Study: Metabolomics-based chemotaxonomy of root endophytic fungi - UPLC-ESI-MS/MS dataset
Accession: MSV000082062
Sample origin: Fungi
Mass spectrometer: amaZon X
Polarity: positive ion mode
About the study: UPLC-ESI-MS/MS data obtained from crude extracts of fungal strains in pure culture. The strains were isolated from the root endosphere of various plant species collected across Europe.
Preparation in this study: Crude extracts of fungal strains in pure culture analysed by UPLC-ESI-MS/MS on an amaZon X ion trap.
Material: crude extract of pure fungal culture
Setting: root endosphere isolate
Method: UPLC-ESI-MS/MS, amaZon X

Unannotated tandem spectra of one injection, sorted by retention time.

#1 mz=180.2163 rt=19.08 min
{162.998, 100}  {159.954, 82}  {160.990, 73}  {158.824, 64}  {152.991, 59}  {155.897, 49}  {139.926, 21}  {161.988, 11}
{137.863, 8}

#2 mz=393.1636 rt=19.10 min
{268.137, 100}  {267.078, 42}  {149.030, 34}  {173.131, 32}  {373.195, 30}  {211.100, 23}  {149.953, 22}  {322.179, 22}
{334.152, 21}  {269.162, 20}  {293.178, 19}  {307.178, 19}  {199.063, 18}  {180.128, 18}  {318.272, 17}  {375.298, 16}
{241.198, 16}  {279.110, 15}  {382.272, 15}  {379.117, 15}  {347.306, 13}  {336.147, 13}  {234.980, 12}  {278.905, 12}
{376.288, 11}  {266.024, 10}  {378.740, 10}  {287.241, 8}

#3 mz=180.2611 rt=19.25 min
{160.927, 100}  {152.960, 53}  {158.943, 30}  {159.899, 24}  {163.030, 18}  {160.045, 17}  {139.953, 13}  {161.923, 5}

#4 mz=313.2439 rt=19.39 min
{296.334, 100}  {103.097, 68}  {276.210, 41}  {109.122, 39}  {123.087, 37}  {201.209, 36}  {293.981, 32}  {237.275, 31}
{268.115, 29}  {248.273, 29}  {284.242, 27}  {265.194, 22}  {227.084, 22}  {111.050, 20}  {115.147, 20}  {299.834, 19}
{297.066, 18}  {255.303, 16}  {199.022, 16}  {279.178, 16}  {238.168, 16}  {152.022, 15}  {267.147, 15}  {161.147, 13}
{107.084, 13}  {151.092, 12}  {242.209, 12}  {247.897, 12}
